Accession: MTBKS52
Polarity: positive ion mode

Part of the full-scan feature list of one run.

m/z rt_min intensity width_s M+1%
111.023 19.03 1.3e1 4 -
328.864 19.03 5.1e0 4 -
165.073 19.03 3.0e0 3 -
188.895 19.03 2.0e0 5 -
139.024 19.04 1.9e1 15 -
101.048 19.04 1.1e1 5 -
157.035 19.06 7.1e0 5 -
267.896 19.06 4.6e0 5 -
285.054 19.06 4.1e0 4 -
118.946 19.08 5.9e1 16 -
143.963 19.08 4.7e1 3 -
211.962 19.08 2.0e0 5 -
135.949 19.08 5.0e1 5 -
414.717 19.09 1.0e1 4 -
259.890 19.09 7.1e0 4 -
164.950 19.10 7.1e0 10 -
117.941 19.11 3.3e1 5 -
128.021 19.11 4.1e0 3 -
128.956 19.12 2.7e1 5 -
275.877 19.12 7.6e0 3 -
235.878 19.16 6.1e0 5 -
147.046 19.16 5.8e0 6 -
187.902 19.16 5.7e0 7 -
477.699 19.16 2.0e0 5 -
116.947 19.17 5.1e0 4 -
130.969 19.18 5.7e1 10 -
111.977 19.18 3.0e0 6 -
521.762 19.18 2.0e0 3 -
155.961 19.19 5.1e0 4 -
105.942 19.19 2.0e0 4 -
293.078 19.19 2.0e0 3 -
113.967 19.20 4.6e1 6 -
139.971 19.20 1.7e1 5 -
100.930 19.20 1.2e1 10 -
464.718 19.20 3.0e0 4 -
511.703 19.20 2.0e0 4 -
114.972 19.21 1.1e1 4 -
191.947 19.21 1.1e1 4 -
119.945 19.21 4.1e0 5 -
107.952 19.22 2.3e1 4 -
117.926 19.22 1.6e1 5 -
111.977 19.22 3.0e0 6 -
101.972 19.24 2.0e0 3 -
119.053 19.26 6.5e0 3 -
143.959 19.28 3.7e1 3 -
112.951 19.28 4.1e0 2 -
142.584 19.28 2.5e0 3 -
191.954 19.29 4.1e0 4 -
308.903 19.29 3.0e0 5 -
139.966 19.30 2.0e1 10 -
165.073 19.30 4.1e0 4 -
193.927 19.30 1.7e1 4 -
101.045 19.30 1.3e1 5 -
136.948 19.30 7.1e0 5 -
234.977 19.31 5.1e0 4 -
285.056 19.31 4.1e0 6 -
498.783 19.32 2.0e0 3 -
107.952 19.33 3.0e1 6 -
157.057 19.33 6.1e0 5 -
142.960 19.34 2.2e1 7 -
126.937 19.34 8.6e0 4 -
130.970 19.36 4.9e1 3 -
276.884 19.36 5.2e0 3 -
115.951 19.36 3.0e0 5 -
143.019 19.36 2.0e0 3 -
111.956 19.36 2.0e0 5 -
146.944 19.38 2.9e1 4 -
142.487 19.38 2.0e0 5 -
102.013 19.39 4.1e0 4 -
113.962 19.40 3.2e1 8 -
258.894 19.40 1.5e1 6 -
260.898 19.40 4.7e0 5 -
236.967 19.41 7.1e0 4 -
129.050 19.43 8.9e0 5 -
209.955 19.45 3.0e0 4 -
443.753 19.46 3.0e0 3 -
102.088 19.47 5.1e0 4 -
